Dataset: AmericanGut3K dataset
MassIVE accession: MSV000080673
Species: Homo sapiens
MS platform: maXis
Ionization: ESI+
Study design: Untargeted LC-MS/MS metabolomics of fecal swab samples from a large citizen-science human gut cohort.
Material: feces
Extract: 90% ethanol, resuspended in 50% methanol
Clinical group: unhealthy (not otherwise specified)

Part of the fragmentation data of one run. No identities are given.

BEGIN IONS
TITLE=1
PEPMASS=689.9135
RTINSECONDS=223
689.910 100
89.057 99
133.086 83
177.109 54
124.080 39
688.361 37
681.400 31
687.248 30
687.924 27
155.100 26
662.271 26
283.168 26
678.897 26
523.277 24
614.363 23
199.125 22
353.224 22
251.078 22
289.153 22
595.122 22
126.087 21
528.444 21
135.041 21
605.131 21
559.316 20
667.015 20
102.069 19
235.128 19
166.087 18
278.093 18
640.322 18
485.285 18
540.328 18
566.004 18
679.443 18
254.135 17
END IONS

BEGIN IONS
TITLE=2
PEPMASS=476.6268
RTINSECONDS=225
89.058 100
133.085 71
155.099 34
102.066 30
177.109 29
124.078 23
221.141 22
80.055 22
146.094 11
131.068 9
199.125 9
266.169 8
188.103 8
166.087 8
265.164 8
325.253 7
175.096 6
474.246 6
164.096 6
178.116 6
210.119 6
441.264 5
111.071 5
144.076 5
168.105 5
159.096 5
84.961 5
195.090 5
267.163 5
269.132 4
272.828 4
276.155 4
86.094 4
137.057 4
165.069 4
225.078 4
END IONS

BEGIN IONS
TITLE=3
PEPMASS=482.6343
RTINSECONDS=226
133.085 100
89.058 59
177.111 48
102.063 24
146.093 19
166.046 18
210.073 17
166.088 16
155.097 14
189.979 13
199.125 13
164.104 13
232.141 13
188.092 12
298.088 12
393.228 12
156.101 12
241.056 11
321.245 11
152.992 10
335.728 10
216.103 10
479.203 10
319.104 10
218.024 9
225.084 9
437.429 9
477.243 9
215.134 9
233.148 9
265.158 9
447.263 9
475.302 9
90.062 9
146.070 9
164.997 9
END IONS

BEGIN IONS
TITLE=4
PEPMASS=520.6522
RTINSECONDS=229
133.084 100
89.059 87
177.111 80
221.139 51
155.097 40
124.080 39
102.068 24
199.127 18
266.166 17
415.911 16
353.215 15
175.094 14
444.081 14
87.045 12
265.159 12
154.083 10
212.123 10
80.053 10
243.160 9
384.863 9
416.111 9
225.088 9
139.014 9
389.114 9
453.131 9
257.105 8
371.844 8
367.072 8
425.143 8
517.675 8
518.278 8
95.046 8
237.163 8
131.070 7
178.120 7
351.092 7
END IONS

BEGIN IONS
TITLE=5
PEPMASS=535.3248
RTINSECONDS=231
133.083 100
89.057 65
177.108 48
146.094 30
87.043 29
199.124 25
124.083 22
533.263 18
102.068 18
221.131 15
434.677 13
117.086 12
146.065 11
134.089 11
397.125 10
155.096 10
168.100 9
245.767 9
532.615 9
180.117 9
210.118 9
211.022 9
265.161 9
399.061 9
412.211 9
317.172 9
482.246 9
497.532 9
212.130 8
533.619 8
158.102 8
458.171 8
135.098 8
280.841 8
263.089 7
433.669 7
END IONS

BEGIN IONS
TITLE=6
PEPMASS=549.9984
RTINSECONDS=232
133.084 100
89.058 54
177.110 48
199.125 37
155.097 27
124.080 16
188.101 14
243.147 13
146.092 13
547.393 11
221.136 10
102.067 9
80.055 9
166.083 7
232.130 7
323.871 7
279.820 7
424.752 6
265.166 6
263.142 6
450.503 6
375.095 5
187.013 5
117.090 5
223.123 5
164.105 5
172.116 5
419.127 5
487.996 5
294.051 5
406.121 5
298.171 5
420.730 5
438.984 5
547.617 5
95.046 4
END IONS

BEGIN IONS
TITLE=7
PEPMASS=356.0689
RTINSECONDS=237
207.054 100
253.042 90
179.058 54
255.043 50
317.048 27
219.027 25
225.065 25
314.954 19
332.972 18
273.049 17
224.935 15
263.022 13
208.062 13
181.069 11
210.157 11
340.099 11
202.091 10
237.155 10
330.166 10
161.896 10
149.003 10
109.022 9
354.188 9
272.130 9
316.957 9
141.089 9
153.051 9
121.098 8
241.092 8
332.674 8
233.066 8
224.093 8
237.030 8
241.021 8
153.090 8
154.046 8
END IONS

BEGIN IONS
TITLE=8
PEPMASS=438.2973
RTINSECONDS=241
438.299 100
322.220 10
253.139 7
296.214 6
306.058 6
318.222 6
292.139 6
351.158 5
386.141 5
231.114 5
78.014 5
166.123 5
227.105 5
281.037 5
339.138 5
179.086 5
235.087 4
199.166 4
244.919 4
255.014 4
405.244 4
393.126 4
415.246 4
418.834 4
354.202 4
223.015 4
325.237 4
400.298 4
223.125 3
249.180 3
326.114 3
418.271 3
278.162 3
312.994 3
402.209 3
436.297 3
END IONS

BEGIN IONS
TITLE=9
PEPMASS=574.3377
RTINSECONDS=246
186.074 100
574.337 54
572.395 24
158.077 21
133.094 19
221.139 12
517.069 11
571.670 11
120.075 10
460.734 9
572.318 9
208.128 9
458.194 9
566.077 9
145.087 9
252.125 9
383.242 8
476.762 8
212.132 8
267.169 8
351.207 8
190.117 7
102.062 7
166.081 7
205.106 7
562.290 7
413.328 7
135.088 6
177.119 6
232.097 6
335.178 6
536.260 6
183.005 6
187.081 6
239.023 6
256.152 6
END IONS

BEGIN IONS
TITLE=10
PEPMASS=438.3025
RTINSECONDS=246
438.301 100
289.150 11
383.304 7
243.129 6
424.963 6
163.114 6
269.217 6
245.024 6
155.111 6
131.068 5
139.057 5
110.072 5
402.323 5
358.161 5
158.098 5
254.145 5
117.057 4
121.100 4
199.079 4
423.248 4
228.124 4
390.121 4
377.964 4
205.100 4
288.145 4
297.131 4
374.942 4
403.288 4
417.052 4
230.124 4
289.112 4
291.129 4
322.222 4
352.260 4
414.996 4
304.776 4
END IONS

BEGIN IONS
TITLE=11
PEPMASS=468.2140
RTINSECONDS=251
468.217 100
408.194 38
409.195 22
299.135 17
343.128 14
251.020 12
189.097 12
273.177 12
159.107 12
402.185 12
131.086 11
219.039 11
387.155 11
181.099 10
229.148 10
321.141 10
411.268 10
445.362 10
310.757 10
465.309 9
105.034 9
158.973 9
283.186 9
287.112 8
157.066 8
255.154 8
320.132 8
403.316 8
465.219 8
466.223 8
120.926 7
196.108 7
318.129 7
337.157 7
338.197 7
133.100 7
END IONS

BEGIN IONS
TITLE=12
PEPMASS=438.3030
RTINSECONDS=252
438.299 100
126.090 5
420.296 5
296.202 3
322.222 3
253.139 3
308.238 3
250.979 3
225.066 3
376.264 2
179.106 2
251.077 2
354.199 2
419.214 2
436.196 2
297.216 2
436.229 2
117.988 2
124.070 2
214.149 2
283.183 2
299.146 2
436.283 2
158.083 2
274.202 2
407.482 2
146.092 2
247.172 2
399.009 2
429.156 2
435.262 2
220.089 2
240.169 2
377.160 2
140.916 2
212.162 2
END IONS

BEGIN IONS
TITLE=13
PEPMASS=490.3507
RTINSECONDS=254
490.355 100
430.323 30
383.297 27
412.315 23
273.214 18
473.361 16
161.131 14
130.939 12
101.057 12
414.278 12
109.103 11
424.211 11
253.139 11
322.214 11
184.936 10
255.209 10
466.958 10
165.087 10
193.013 10
454.293 10
355.266 9
438.078 9
89.057 9
401.307 9
431.336 9
457.188 9
97.989 8
162.135 8
209.127 8
395.174 8
173.129 8
119.084 8
187.059 8
265.144 8
275.891 8
305.210 8
END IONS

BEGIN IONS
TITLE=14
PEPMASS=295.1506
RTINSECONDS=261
295.152 100
235.132 11
161.124 9
217.110 9
205.154 8
85.064 8
131.072 8
133.107 7
137.058 7
223.103 7
187.083 7
276.256 7
174.135 7
230.095 7
283.141 7
293.274 7
83.011 6
153.131 6
156.023 6
233.038 6
255.907 6
293.139 6
275.094 6
273.074 5
110.068 5
124.967 5
169.117 5
221.075 4
END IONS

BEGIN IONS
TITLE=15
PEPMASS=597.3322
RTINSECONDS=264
597.333 100
251.081 5
594.384 2
225.097 2
213.159 2
210.076 2
265.097 2
211.161 2
224.101 2
131.081 1
133.066 1
251.117 1
558.997 1
182.117 1
249.096 1
528.053 1
315.157 1
235.122 1
176.102 1
243.152 1
315.197 1
349.079 1
431.978 1
151.078 1
194.086 1
252.084 1
259.062 1
338.108 1
501.259 1
159.114 1
166.090 1
229.140 1
318.214 1
142.076 1
189.123 1
288.178 1
END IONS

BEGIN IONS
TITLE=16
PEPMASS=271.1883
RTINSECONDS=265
271.189 100
190.069 11
123.074 10
165.132 10
207.072 10
254.216 10
106.913 8
261.145 8
242.050 8
235.053 7
250.163 7
114.088 7
237.104 7
206.888 6
185.087 6
251.944 6
190.883 5
END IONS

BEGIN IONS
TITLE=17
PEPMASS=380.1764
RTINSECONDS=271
380.171 100
259.122 72
278.905 71
363.301 56
359.104 54
369.013 52
153.006 51
183.081 51
319.156 51
119.082 49
164.116 48
245.118 48
154.082 46
195.117 46
159.107 45
204.063 45
79.059 43
133.100 43
148.072 43
99.987 42
273.925 42
321.157 39
221.015 38
320.160 36
335.231 36
345.135 36
281.127 35
314.220 35
133.082 33
157.057 33
201.125 33
244.922 33
358.778 33
378.326 33
344.259 32
115.948 30
END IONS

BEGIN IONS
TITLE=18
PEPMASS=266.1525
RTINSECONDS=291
266.153 100
160.074 10
236.103 10
159.066 9
184.074 8
199.098 8
198.091 7
172.072 7
79.054 6
185.084 6
154.064 5
196.075 5
160.104 5
107.088 4
121.098 4
205.118 3
249.008 3
211.190 3
216.033 3
247.182 3
117.064 3
164.945 3
195.073 3
113.961 3
178.052 3
224.107 3
223.093 3
229.158 3
173.126 3
183.061 2
197.079 2
249.134 2
END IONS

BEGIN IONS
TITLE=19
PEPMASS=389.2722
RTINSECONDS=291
387.234 100
389.269 17
147.116 8
353.246 7
355.259 7
309.217 4
199.099 4
227.176 4
175.111 4
262.150 3
77.019 3
119.083 3
338.221 3
387.103 3
216.956 3
217.051 3
293.198 3
END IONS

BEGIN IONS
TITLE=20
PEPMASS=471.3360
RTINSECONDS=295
171.137 100
453.305 16
172.141 8
454.309 5
471.337 4
469.293 4
END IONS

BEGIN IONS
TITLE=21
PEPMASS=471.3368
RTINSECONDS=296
171.137 100
453.307 17
172.141 10
133.087 6
469.294 5
471.333 5
89.059 4
END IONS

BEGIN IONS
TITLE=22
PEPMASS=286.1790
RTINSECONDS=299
286.179 100
159.065 11
210.088 9
158.060 7
196.073 7
184.072 5
172.077 5
175.062 4
176.068 4
201.047 4
146.060 3
174.051 3
268.169 3
189.069 3
144.050 3
241.122 3
183.071 3
198.087 2
203.058 2
258.156 2
162.966 2
180.077 2
146.021 2
217.119 2
259.145 2
268.272 2
159.044 2
284.187 2
120.043 2
172.045 2
284.127 2
116.055 2
225.106 2
262.154 2
274.056 2
168.077 2
END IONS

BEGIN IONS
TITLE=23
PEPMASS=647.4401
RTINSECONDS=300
171.136 100
647.436 19
172.140 13
629.411 7
133.085 6
630.416 5
89.058 5
177.110 4
507.284 4
215.162 3
END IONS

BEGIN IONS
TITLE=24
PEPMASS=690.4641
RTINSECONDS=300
171.137 100
690.468 53
172.141 22
355.265 11
673.440 9
133.086 9
373.269 5
89.056 4
391.289 4
337.254 3
END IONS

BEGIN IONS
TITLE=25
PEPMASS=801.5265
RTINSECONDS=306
411.250 100
413.265 45
412.254 27
414.268 11
801.526 5
391.282 4
799.515 4
END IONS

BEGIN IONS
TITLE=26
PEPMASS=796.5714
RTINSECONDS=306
411.250 100
412.254 21
371.257 17
413.265 13
406.295 12
389.268 11
325.253 8
372.260 5
407.295 4
391.285 3
END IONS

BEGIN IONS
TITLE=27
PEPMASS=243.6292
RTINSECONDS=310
232.123 100
222.100 74
230.095 74
113.963 67
213.091 66
185.121 42
85.104 39
169.106 39
195.094 38
81.069 36
224.125 35
183.029 34
231.106 34
120.083 29
152.012 29
184.119 29
215.059 29
109.085 28
156.088 28
199.086 28
240.104 28
159.082 27
167.035 27
128.060 26
135.113 26
207.163 26
121.096 25
164.997 25
185.172 24
198.131 24
233.068 24
241.153 22
153.126 20
227.195 18
END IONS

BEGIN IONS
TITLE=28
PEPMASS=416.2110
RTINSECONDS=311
119.084 100
135.079 16
120.088 11
107.084 7
158.973 4
136.083 4
391.149 4
END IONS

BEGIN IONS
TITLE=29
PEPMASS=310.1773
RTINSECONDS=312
310.182 100
186.055 18
185.080 18
158.058 13
98.983 12
172.075 11
184.076 10
196.076 9
177.076 9
224.111 7
198.085 5
291.889 5
159.069 5
267.136 5
175.058 5
123.037 4
209.074 4
223.092 4
213.113 4
280.227 4
287.873 4
79.054 4
132.042 4
165.013 4
130.064 3
144.044 3
187.051 3
212.069 3
93.071 3
160.075 3
188.070 3
225.114 3
END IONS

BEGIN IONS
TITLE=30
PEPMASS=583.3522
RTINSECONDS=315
583.355 100
225.101 6
441.167 6
425.354 4
145.057 4
541.189 4
197.131 4
387.246 4
523.241 4
121.100 3
125.096 3
255.000 3
358.202 3
453.197 3
253.038 3
93.069 3
227.175 3
580.342 3
581.483 3
135.112 3
181.131 3
284.199 3
126.052 3
251.072 3
482.220 3
271.211 2
299.139 2
558.026 2
149.132 2
175.142 2
401.169 2
210.075 2
241.181 2
357.278 2
488.085 2
211.084 2
END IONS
